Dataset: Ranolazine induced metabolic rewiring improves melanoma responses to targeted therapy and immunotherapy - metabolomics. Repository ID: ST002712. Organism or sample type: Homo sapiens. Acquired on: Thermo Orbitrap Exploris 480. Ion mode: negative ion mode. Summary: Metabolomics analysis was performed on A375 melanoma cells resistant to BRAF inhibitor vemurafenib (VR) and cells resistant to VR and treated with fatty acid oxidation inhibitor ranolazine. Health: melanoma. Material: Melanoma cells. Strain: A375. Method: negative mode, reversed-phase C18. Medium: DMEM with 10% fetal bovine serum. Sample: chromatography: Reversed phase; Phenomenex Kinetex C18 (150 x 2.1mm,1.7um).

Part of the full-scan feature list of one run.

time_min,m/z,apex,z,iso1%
0.65,460.648,8.9e5,-,-
0.65,108.902,8.6e5,-,-
0.65,466.703,8.4e5,-,-
0.65,92.928,9.6e7,-,-
0.65,89.024,1.6e7,1,3
0.65,292.845,3.2e6,-,-
0.65,278.830,2.5e6,-,-
0.65,290.848,2.3e6,-,-
0.65,276.833,1.8e6,-,-
0.65,104.954,1.3e6,-,-
0.65,280.827,1.0e6,-,-
0.65,220.871,8.5e5,-,-
0.66,116.972,1.6e7,-,-
0.66,146.983,3.4e6,-,-
0.66,314.893,2.5e6,-,-
0.66,316.890,2.5e6,-,-
0.66,300.877,1.7e6,-,-
0.66,302.874,1.7e6,-,-
0.66,294.842,1.5e6,-,-
0.66,232.890,1.4e6,-,-
0.66,386.017,1.3e6,-,-
0.66,374.848,1.3e6,-,-
0.66,398.893,1.3e6,-,-
0.66,234.887,1.2e6,-,-
0.66,242.918,1.1e6,-,-
0.66,148.980,9.8e5,-,-
0.66,384.877,9.5e5,-,-
0.66,218.874,8.7e5,-,-
0.66,306.077,9.9e6,1,10
0.66,102.957,9.5e6,-,-
0.66,118.970,7.0e6,-,-
0.66,328.059,3.2e6,-,-
0.66,338.937,2.9e6,-,-
0.66,324.922,2.1e6,-,-
0.66,256.934,2.0e6,-,-
0.66,340.934,2.0e6,-,-
0.66,200.054,1.5e6,-,-
0.66,326.919,1.4e6,-,-
0.66,406.925,1.4e6,-,-
0.66,396.896,1.3e6,-,-
0.66,258.931,1.3e6,-,-
0.66,422.937,1.3e6,-,-
0.66,417.037,1.2e6,-,-
0.66,176.010,1.2e6,-,-
0.66,335.034,1.1e6,-,-
0.66,258.913,9.3e5,-,-
0.66,170.043,9.2e5,-,-
0.66,87.009,9.2e5,-,-
0.66,408.922,8.9e5,-,-
0.66,280.979,4.7e6,1,7
0.66,266.963,2.7e6,1,6
0.66,420.940,2.3e6,-,-
0.66,364.979,1.9e6,1,10
0.66,198.976,1.4e6,-,-
0.66,164.957,1.2e6,-,-
0.66,118.051,1.2e6,-,-
0.66,350.963,1.1e6,-,-
0.66,502.944,1.1e6,-,-
0.66,260.976,1.1e6,-,-
0.66,334.951,1.0e6,-,-
0.66,432.966,9.4e5,-,-
0.66,488.928,8.6e5,-,-
0.67,127.001,1.9e7,-,-
0.67,362.982,5.6e6,-,-
0.67,444.985,3.6e6,1,14
0.67,181.072,3.5e6,1,7
0.67,348.966,3.5e6,-,-
0.67,178.973,2.0e6,-,-
0.67,282.958,1.8e6,-,-
0.67,416.954,9.7e5,-,-
0.67,88.040,9.3e5,-,-
0.67,430.969,2.5e6,-,-
0.67,83.025,1.9e6,-,-
0.67,512.972,1.6e6,-,-
0.67,364.961,9.7e5,-,-
0.68,662.102,1.3e6,-,-
0.69,130.087,1.1e7,1,6
0.69,218.103,9.4e6,-,-
0.69,180.067,9.1e6,-,-
0.69,198.075,8.8e6,1,7
0.69,116.072,5.4e6,-,-
0.69,362.081,2.8e6,-,-
0.69,300.107,2.6e6,-,-
0.69,188.046,2.5e6,-,-
0.69,184.059,2.4e6,-,-
0.69,280.078,2.0e6,-,-
0.69,444.084,1.8e6,-,-
0.69,526.087,1.3e6,-,-
0.69,230.047,1.3e6,-,-
0.69,262.070,1.2e6,-,-
0.69,248.054,1.1e6,-,-
0.69,148.044,1.1e6,-,-
0.69,382.110,1.0e6,-,-
0.69,348.065,9.9e5,-,-
0.69,215.093,9.6e5,-,-
0.69,430.068,8.9e5,-,-
0.69,212.090,9.5e6,1,9
0.69,526.988,2.5e6,1,16
0.69,376.097,2.2e6,-,-
0.69,294.094,2.0e6,-,-
